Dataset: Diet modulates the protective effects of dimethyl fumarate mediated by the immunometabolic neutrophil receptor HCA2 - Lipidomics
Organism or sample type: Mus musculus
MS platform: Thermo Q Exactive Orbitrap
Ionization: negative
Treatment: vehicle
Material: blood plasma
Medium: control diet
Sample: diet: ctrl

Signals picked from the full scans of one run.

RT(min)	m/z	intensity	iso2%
16.20	944.6020	2.3e5	15
16.20	1012.5895	1.7e5	-
16.20	1080.5761	1.4e5	25
16.20	770.6094	1.3e5	-
16.20	730.5789	9.8e4	-
16.20	1148.5654	9.4e4	27
16.20	1216.5513	7.9e4	-
16.23	832.6489	6.9e5	-
16.23	859.6625	4.3e5	19
16.23	978.6523	2.0e5	15
16.23	920.6781	1.6e5	-
16.23	886.7031	1.4e5	23
16.23	856.6930	1.0e5	-
16.23	924.6762	8.1e4	-
16.23	1090.8537	6.1e4	-
16.23	1046.6405	6.1e4	-
16.23	1010.6781	5.8e4	-
16.23	960.5649	5.5e4	-
16.27	828.6978	4.7e5	14
16.27	756.5948	3.6e5	-
16.27	678.6077	2.3e5	14
16.27	942.6911	1.8e5	-
16.27	632.6017	1.6e5	-
16.27	842.6365	1.5e5	-
16.27	864.6756	1.4e5	41
16.27	693.5499	9.6e4	-
16.27	1056.7446	7.9e4	-
16.27	668.5790	7.8e4	-
16.27	695.5978	7.3e4	-
16.27	824.5824	7.2e4	-
16.27	968.6020	5.5e4	-
16.27	964.5853	4.3e4	-
16.30	676.3992	1.1e5	39
16.30	498.7862	1.1e5	-
16.30	512.8016	1.1e5	-
16.30	900.6139	9.9e4	-
16.30	648.3677	9.9e4	32
16.30	352.8548	7.5e4	-
16.30	500.7865	7.3e4	-
16.30	704.4301	6.4e4	-
16.30	514.8023	6.4e4	-
16.30	366.8703	6.1e4	-
16.30	526.8179	4.7e4	-
16.30	802.4503	4.7e4	-
16.33	832.6260	3.5e5	-
16.33	1510.9417	5.5e4	45
16.33	1036.5896	4.3e4	-
16.36	990.6823	5.7e4	-
16.38	922.6953	2.9e5	13
16.38	785.6289	8.3e4	-
16.38	852.6145	4.3e4	-
16.41	723.5972	5.6e5	13
16.41	791.5848	2.4e5	13
16.41	820.6483	1.6e5	13
16.41	859.5736	1.3e5	21
16.41	927.5613	7.7e4	-
16.41	995.5490	7.7e4	-
16.41	848.6683	6.6e4	-
16.41	1063.5372	6.1e4	-
16.41	1010.5745	5.9e4	-
16.41	1131.5232	5.1e4	-
16.45	806.6107	6.2e5	-
16.45	732.5946	3.8e5	-
16.45	874.5988	1.3e5	-
16.45	1018.7463	1.0e5	88
16.45	800.5829	9.7e4	-
16.45	942.5869	6.6e4	-
16.45	682.6391	5.4e4	-
16.47	834.6414	5.3e5	18
16.47	902.6293	1.2e5	18
16.47	678.6430	7.2e4	-
16.47	724.6481	6.1e4	-
16.47	598.8553	5.9e4	-
16.47	1086.7328	4.5e4	-
16.47	1038.6042	4.3e4	-
16.47	786.6339	4.2e4	-
16.47	868.5705	4.2e4	-
16.50	791.5395	4.3e5	13
16.50	781.5104	3.2e5	40
16.50	808.5216	3.1e5	99
16.50	706.6375	1.7e5	-
16.50	940.7998	1.6e5	-
16.50	774.5603	1.4e5	86
16.50	1340.2439	9.5e4	-
16.50	1330.2157	8.8e4	-
16.50	728.5401	7.7e4	-
16.50	970.6178	7.0e4	-
16.50	1332.2189	6.3e4	-
16.50	769.6488	6.1e4	-
16.50	1050.6286	6.0e4	-
16.50	953.6979	5.9e4	-
16.50	734.8303	5.3e4	-
16.50	771.4813	4.8e4	-
16.50	390.3749	4.8e4	-
16.50	805.5525	4.5e4	-
16.50	773.4801	4.2e4	-
16.50	429.1516	4.1e4	-
16.50	996.8244	4.0e4	-
16.54	826.5973	4.6e5	15
16.54	894.5852	2.4e5	10
16.54	736.6482	2.3e5	15
16.54	885.7100	2.3e5	-
16.54	962.5727	1.7e5	-
16.54	774.5288	1.5e5	-
16.54	1030.5604	1.2e5	-
16.54	729.5459	1.1e5	-
16.54	1098.5481	9.9e4	-
16.54	1163.7540	7.9e4	30
16.54	860.8515	7.5e4	-
16.54	1234.5225	6.1e4	-
16.54	874.8661	5.8e4	-
16.54	1302.5104	5.7e4	-
16.54	666.8432	5.3e4	-
16.54	676.6281	4.7e4	-
16.58	588.8998	3.6e5	-
16.58	826.6800	3.4e5	-
16.58	656.8878	2.6e5	-
16.58	847.6953	2.4e5	13
16.58	900.6697	1.4e5	-
16.58	792.8635	1.3e5	-
16.58	940.6699	8.5e4	-
16.58	806.8787	7.9e4	-
16.58	714.8464	7.3e4	-
16.58	646.8584	7.1e4	-
16.58	1166.5356	7.0e4	-
16.58	928.8390	7.0e4	-
16.58	510.8827	5.7e4	-
16.58	874.6877	5.4e4	-
16.58	782.8351	5.1e4	-
16.58	466.9394	4.6e4	-
16.58	605.8900	4.6e4	-
16.58	630.8881	4.2e4	-
16.61	896.6773	5.3e5	-
16.61	964.6622	9.5e4	-
16.61	1032.6526	6.1e4	-
16.61	1100.6388	5.5e4	-
16.61	384.9362	4.9e4	-
16.61	1032.7419	4.8e4	-
16.64	688.6029	5.2e5	32
16.64	715.6223	2.8e5	-
16.64	962.6883	1.1e5	-
16.64	780.5922	6.6e4	-
16.70	876.6115	2.7e5	-
16.70	782.6083	2.1e5	-
16.70	765.5217	2.0e5	-
16.70	734.5924	1.8e5	-
16.70	784.5018	1.3e5	-
16.70	944.5979	1.3e5	-
16.70	680.6194	1.3e5	-
16.70	742.6586	1.1e5	-
16.70	914.6871	1.0e5	-
16.70	1012.5876	1.0e5	-
16.70	755.4942	8.4e4	-
16.70	882.7058	8.3e4	-
16.70	1080.5736	8.1e4	-
16.70	766.6196	7.4e4	-
16.70	1009.7463	6.2e4	-
16.70	1597.5233	4.6e4	-
16.73	1335.6026	7.0e5	28
16.73	1674.3831	7.0e5	53
16.73	1810.3558	6.1e5	59
16.73	1742.3693	5.6e5	61
16.73	1403.5902	4.9e5	30
16.73	1946.3274	4.7e5	72
16.73	1878.3412	4.6e5	76
16.73	873.7111	4.2e5	-
16.73	941.6971	4.2e5	-
16.73	917.6504	3.8e5	39
16.73	1121.6117	3.5e5	44
16.73	1471.5785	3.5e5	29
16.73	1213.6459	3.3e5	-
16.73	1053.6262	3.3e5	43
16.73	1145.6581	3.2e5	-
16.73	2082.3013	3.2e5	68
16.73	2014.3144	3.2e5	75
16.73	1077.6713	2.8e5	-
16.73	876.6801	2.7e5	-
16.73	1281.6314	2.6e5	-
16.73	1009.6824	2.6e5	29
16.73	914.7824	2.5e5	-
16.73	2150.2879	2.4e5	70
16.73	1349.6204	2.4e5	-
16.73	1189.5997	2.3e5	66
16.73	1080.6419	2.2e5	-
16.73	1417.6083	2.1e5	-
16.73	1012.6569	2.1e5	-
16.73	1257.5869	2.0e5	51
16.73	944.6691	1.8e5	-
16.73	1148.6288	1.7e5	-
16.73	2218.2744	1.7e5	53
16.73	1216.6172	1.7e5	-
16.73	1485.5961	1.6e5	-
16.73	903.7197	1.5e5	-
16.73	1325.5743	1.4e5	75
16.73	1607.5570	1.4e5	49
16.73	1284.6012	1.3e5	-
16.73	862.6573	1.3e5	-
16.73	1352.5913	1.2e5	-
16.73	748.5426	1.1e5	-
16.73	1022.7607	1.1e5	-
